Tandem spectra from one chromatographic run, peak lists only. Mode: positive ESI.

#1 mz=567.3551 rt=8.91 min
MZ	RelativeIntensity
119.050	44
149.975	43
158.959	100
171.051	52
179.096	49
181.999	38
240.066	43
271.201	55
276.789	52
277.170	1000
278.173	222
279.178	98
300.220	37
305.697	42
313.170	37
314.213	37
321.012	46
323.862	41
327.151	603
328.156	96
341.177	42
362.868	47
364.745	49
422.217	36
426.820	45
437.192	46
504.358	45
567.354	79

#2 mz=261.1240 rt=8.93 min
MZ	RelativeIntensity
62.991	156
64.975	140
74.918	145
93.066	104
98.955	135
100.983	163
130.058	121
146.052	135
147.063	464
149.010	104
157.005	137
158.061	118
159.068	149
160.073	140
172.070	109
173.079	163
173.956	128
175.058	1000
176.062	393
177.066	261
178.809	171
188.066	493
189.068	163
190.071	128
243.154	130
247.125	111
248.119	163
261.123	135

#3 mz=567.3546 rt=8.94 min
MZ	RelativeIntensity
122.079	24
124.074	23
155.819	26
158.959	35
185.946	26
213.880	23
217.905	25
226.947	75
244.104	25
270.740	28
272.207	64
277.170	1000
278.174	197
279.187	70
280.944	22
300.003	30
313.173	57
314.197	24
316.187	25
320.385	25
326.283	25
327.152	444
328.156	135
329.165	117
330.175	33
353.225	22
426.807	24
567.359	70

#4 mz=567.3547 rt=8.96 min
MZ	RelativeIntensity
84.094	58
104.996	44
148.079	45
151.042	43
176.902	48
194.022	49
226.947	112
234.173	44
272.195	154
277.170	1000
278.171	222
278.207	45
279.187	161
280.190	149
281.321	46
285.248	53
313.173	106
322.861	44
323.859	45
327.151	588
328.160	80
329.166	167
354.243	52
503.808	48
523.112	45
564.402	44
565.372	51
567.361	141

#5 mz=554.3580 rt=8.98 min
MZ	RelativeIntensity
144.070	110
177.104	85
188.103	71
224.993	41
250.252	49
288.924	43
292.227	48
418.856	43
425.813	43
433.283	43
466.815	63
473.413	40
483.380	38
487.175	43
494.782	49
509.028	39
525.311	45
526.798	47
530.255	38
539.363	45
543.872	42
549.448	47
551.332	101
551.380	168
551.665	49
551.863	45
552.383	155
554.356	1000

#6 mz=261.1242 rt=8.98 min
MZ	RelativeIntensity
88.013	91
102.964	67
107.081	65
109.999	62
130.063	60
130.996	80
133.007	63
146.055	74
147.062	64
162.051	86
165.051	57
175.058	1000
176.062	198
177.034	49
188.066	173
189.074	128
190.876	86
199.913	87
200.914	83
203.051	51
211.881	72
218.936	62
233.114	64
234.103	64
249.127	57
249.177	71
259.035	71
259.118	100

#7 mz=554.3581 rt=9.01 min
MZ	RelativeIntensity
173.073	282
195.057	238
241.068	264
288.962	238
294.311	238
295.148	458
309.185	211
327.063	234
350.878	216
398.863	247
412.683	234
418.864	225
442.825	247
461.211	225
481.244	260
485.258	251
485.292	291
488.176	282
503.813	251
506.294	308
506.813	216
511.215	269
517.811	251
551.221	251
551.378	687
552.309	247
552.376	894
554.358	1000

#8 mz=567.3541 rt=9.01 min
MZ	RelativeIntensity
100.110	40
107.929	47
158.961	90
220.930	41
226.947	96
232.875	50
245.167	43
264.091	41
267.096	48
272.704	42
277.170	1000
278.175	158
279.184	128
280.191	59
327.151	418
328.156	70
329.169	100
390.849	42
419.296	41
431.162	43
437.296	40
461.818	48
500.780	43
532.340	110
532.855	160
533.356	47
564.851	40
567.359	100

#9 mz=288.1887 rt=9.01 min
MZ	RelativeIntensity
115.058	134
123.055	102
146.054	116
147.064	173
163.052	106
174.053	228
175.056	750
176.063	273
184.068	110
186.050	373
187.053	108
187.909	90
188.067	191
189.069	114
196.228	86
197.085	106
200.065	212
201.072	126
222.124	100
222.898	94
225.842	108
231.109	83
232.918	102
245.810	104
258.097	116
269.122	90
286.172	312
288.188	1000

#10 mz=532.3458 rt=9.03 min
MZ	RelativeIntensity
165.048	42
166.085	40
188.103	58
216.799	43
217.137	47
224.123	45
255.150	39
262.919	42
273.164	49
291.106	43
308.161	42
313.270	59
315.261	38
321.911	57
329.189	46
337.303	45
379.196	38
382.289	47
397.198	46
420.662	43
442.816	53
446.751	39
458.328	46
482.410	38
507.480	96
511.390	62
528.974	40
532.343	1000

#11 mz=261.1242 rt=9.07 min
MZ	RelativeIntensity
55.916	96
60.086	111
77.940	96
130.061	105
133.046	163
139.917	98
147.063	396
159.058	107
160.071	98
160.109	105
161.021	132
161.044	119
172.885	103
173.071	105
174.915	105
175.058	1000
176.062	234
186.054	113
188.063	165
190.075	123
196.119	124
202.079	92
217.074	107
218.919	117
235.933	111
245.112	109
248.127	101
261.123	207

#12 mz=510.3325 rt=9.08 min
MZ	RelativeIntensity
73.036	93
133.081	104
177.103	91
238.892	104
285.110	111
285.273	116
302.164	109
305.176	111
306.250	98
313.248	93
313.744	118
322.252	109
327.247	111
329.236	102
331.771	113
333.792	93
341.188	93
341.227	97
345.267	91
360.235	97
373.202	106
380.285	106
404.294	93
455.899	152
492.365	97
507.212	104
507.344	190
510.333	1000

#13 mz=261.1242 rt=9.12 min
MZ	RelativeIntensity
47.962	78
68.999	88
79.056	75
102.964	91
118.062	72
125.077	96
132.077	94
133.052	89
141.063	106
143.833	74
146.056	217
147.062	82
148.074	92
158.061	78
159.063	75
171.023	89
175.058	1000
175.101	125
176.061	235
177.072	82
188.064	191
189.076	71
190.075	146
201.072	72
202.080	81
205.015	82
245.125	74
248.130	72

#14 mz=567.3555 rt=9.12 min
MZ	RelativeIntensity
54.055	73
100.108	78
109.099	79
158.959	233
226.781	74
226.945	132
244.165	212
245.168	125
252.858	79
270.179	124
272.192	178
277.171	1000
278.173	134
282.149	89
283.252	79
285.275	78
286.172	75
286.276	153
292.921	86
315.195	102
327.150	527
328.155	107
329.146	193
341.177	79
385.192	74
390.834	78
564.348	116
565.355	79

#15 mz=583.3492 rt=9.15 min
MZ	RelativeIntensity
102.982	51
122.988	44
151.066	44
158.958	50
171.103	54
175.958	65
219.051	55
240.930	45
254.112	54
268.164	61
310.903	45
312.865	44
343.138	45
357.274	45
382.831	44
382.861	44
384.829	50
389.231	52
391.837	43
399.878	61
401.184	162
415.170	72
450.796	44
482.834	60
564.048	45
581.351	57
581.624	50
583.349	1000

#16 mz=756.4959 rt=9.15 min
MZ	RelativeIntensity
120.961	254
164.004	389
166.008	135
217.099	169
397.226	159
399.195	145
415.210	196
462.840	145
502.822	140
509.827	145
562.769	145
575.491	249
597.471	324
598.463	172
615.477	606
616.484	309
617.481	174
632.752	157
678.739	150
695.449	430
696.444	396
714.461	150
731.058	133
738.481	244
739.487	348
740.481	181
754.512	140
756.499	1000

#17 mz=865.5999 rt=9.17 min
MZ	RelativeIntensity
151.823	69
177.105	93
226.952	136
242.067	88
266.158	75
297.175	79
300.686	72
329.254	65
352.896	73
367.192	68
424.899	67
477.303	69
521.743	81
562.778	69
601.214	69
610.702	81
623.808	64
674.961	73
678.195	81
698.273	76
706.259	64
713.615	67
739.299	75
740.781	71
750.738	84
783.660	73
799.418	68
865.603	1000

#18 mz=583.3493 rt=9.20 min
MZ	RelativeIntensity
47.075	66
120.129	51
140.956	51
194.896	54
239.906	55
243.937	63
258.179	54
269.016	66
279.115	53
296.164	59
308.909	62
312.869	79
336.888	52
340.875	59
376.891	50
401.200	67
402.193	52
420.841	56
426.820	56
427.358	53
459.742	52
464.321	58
467.275	52
480.825	70
516.794	53
522.120	53
556.281	58
583.353	1000

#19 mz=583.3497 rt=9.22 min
MZ	RelativeIntensity
106.918	46
158.958	51
226.946	55
229.063	48
282.143	63
287.014	52
288.184	56
296.215	52
298.159	52
308.895	45
310.901	61
321.201	51
329.169	49
330.889	70
331.890	67
343.163	69
363.133	66
376.887	52
380.851	51
391.266	49
398.865	52
401.184	85
415.166	82
474.305	61
522.338	77
563.769	55
581.024	69
583.346	1000

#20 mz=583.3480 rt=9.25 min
MZ	RelativeIntensity
120.991	81
158.964	116
173.073	70
173.865	80
240.917	73
243.940	63
245.109	63
281.130	157
282.138	170
284.935	68
289.006	65
308.900	74
314.870	77
333.875	69
343.152	119
352.830	76
366.015	65
383.390	65
402.193	65
408.830	74
431.794	63
468.820	98
472.103	68
499.425	75
562.783	81
566.360	76
580.353	65
583.347	1000

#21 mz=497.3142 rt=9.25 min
MZ	RelativeIntensity
65.036	185
90.973	168
120.952	141
147.110	118
158.958	1000
162.055	176
176.201	121
207.139	138
211.163	135
224.916	118
226.943	523
229.780	110
245.131	151
257.115	96
307.854	107
313.176	127
316.849	105
322.860	218
326.157	116
328.854	105
362.847	130
407.849	124
416.803	105
429.305	193
457.323	168
466.110	124
494.468	113
495.341	160

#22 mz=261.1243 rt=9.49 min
MZ	RelativeIntensity
48.897	83
93.062	89
106.929	95
107.046	77
107.060	79
130.060	73
134.090	98
146.055	182
147.065	134
162.056	76
174.051	61
174.082	65
175.059	1000
176.060	285
188.066	128
189.069	83
201.064	74
203.085	73
204.005	61
217.101	68
223.023	88
233.124	82
234.124	83
242.160	108
247.116	86
248.123	67
259.275	79
261.122	267

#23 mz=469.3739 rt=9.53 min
MZ	RelativeIntensity
129.983	55
158.963	92
170.088	68
173.071	92
181.988	82
249.149	70
254.233	78
268.118	133
283.232	70
330.877	104
331.105	104
342.213	115
373.335	80
374.185	78
379.207	92
385.164	86
400.185	96
408.713	102
429.157	63
439.278	76
441.194	74
446.318	90
454.444	78
466.528	96
467.296	115
467.451	59
467.522	96
469.373	1000

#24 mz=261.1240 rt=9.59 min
MZ	RelativeIntensity
58.901	110
100.873	128
104.044	108
111.968	110
117.889	115
135.902	123
146.051	133
147.065	318
147.929	118
148.072	110
153.077	103
160.048	113
174.907	118
175.057	1000
176.065	185
177.066	154
180.930	156
188.062	192
189.070	277
201.106	128
224.841	133
234.103	97
245.109	95
246.119	113
247.119	100
248.023	100
248.119	249
261.126	582

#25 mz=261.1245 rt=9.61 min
MZ	RelativeIntensity
59.089	54
66.967	86
72.878	70
118.063	88
131.142	65
135.061	77
135.147	73
146.888	80
147.065	161
150.932	59
159.018	69
159.058	69
162.050	99
163.054	99
174.876	56
175.031	121
175.057	1000
176.061	268
186.087	62
187.057	75
188.063	188
189.073	77
218.957	61
222.883	69
231.266	81
248.117	64
257.098	107
261.124	172

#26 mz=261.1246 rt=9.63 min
MZ	RelativeIntensity
66.040	88
76.012	107
89.962	130
104.048	94
115.118	73
129.050	98
130.058	94
146.060	77
147.062	122
149.034	70
158.059	88
175.058	1000
176.060	190
177.071	77
188.062	92
189.071	100
190.080	186
196.169	71
196.802	86
196.914	71
219.081	118
220.859	77
224.117	73
232.202	100
247.116	75
248.114	122
257.714	100
261.124	214

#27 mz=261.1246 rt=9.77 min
MZ	RelativeIntensity
49.962	96
67.045	78
71.979	81
77.937	111
82.065	83
114.066	99
134.159	74
146.055	91
147.062	76
148.069	78
175.059	1000
176.063	97
177.066	78
188.063	196
188.133	73
188.900	87
189.070	76
190.080	76
199.055	73
207.105	76
230.115	97
230.151	107
231.103	79
245.103	92
245.109	81
247.003	106
248.127	96
261.126	223

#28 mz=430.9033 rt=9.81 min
MZ	RelativeIntensity
107.873	107
156.983	139
158.961	1000
159.968	105
173.073	118
177.005	97
184.886	123
185.127	131
187.069	94
221.140	128
226.944	576
228.946	89
282.165	86
295.090	110
300.876	251
322.861	139
331.282	97
340.864	76
348.869	86
367.112	120
367.162	141
387.228	97
405.839	136
418.482	71
428.354	115
429.173	194
429.248	84
429.308	309

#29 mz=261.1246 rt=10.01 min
MZ	RelativeIntensity
93.052	98
108.950	162
114.100	162
130.060	123
134.053	98
144.079	87
146.091	116
147.062	125
158.009	91
158.054	91
160.857	64
175.058	1000
176.061	317
177.055	107
188.067	125
189.067	146
202.075	91
203.088	128
232.105	89
242.018	114
247.113	80
248.131	118
259.131	114
259.217	61
261.125	123

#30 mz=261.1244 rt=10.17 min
MZ	RelativeIntensity
72.946	123
90.004	107
119.067	154
132.045	126
146.058	115
147.067	243
155.070	139
160.819	110
162.045	128
174.051	99
175.058	1000
176.063	550
187.070	178
188.061	202
189.074	257
198.082	107
201.115	141
204.167	86
226.203	120
230.115	154
234.109	126
245.112	102
246.120	160
247.116	136
248.126	277
249.042	147
249.108	115
261.126	456

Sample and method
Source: Pseudomonas aeruginosa
Instrument: maXis
Run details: method: maXis; extract: crude extract; strain: clinical isolate
Study: Pseudomonas aeruginosa clinic isolates crude extraction Dataset
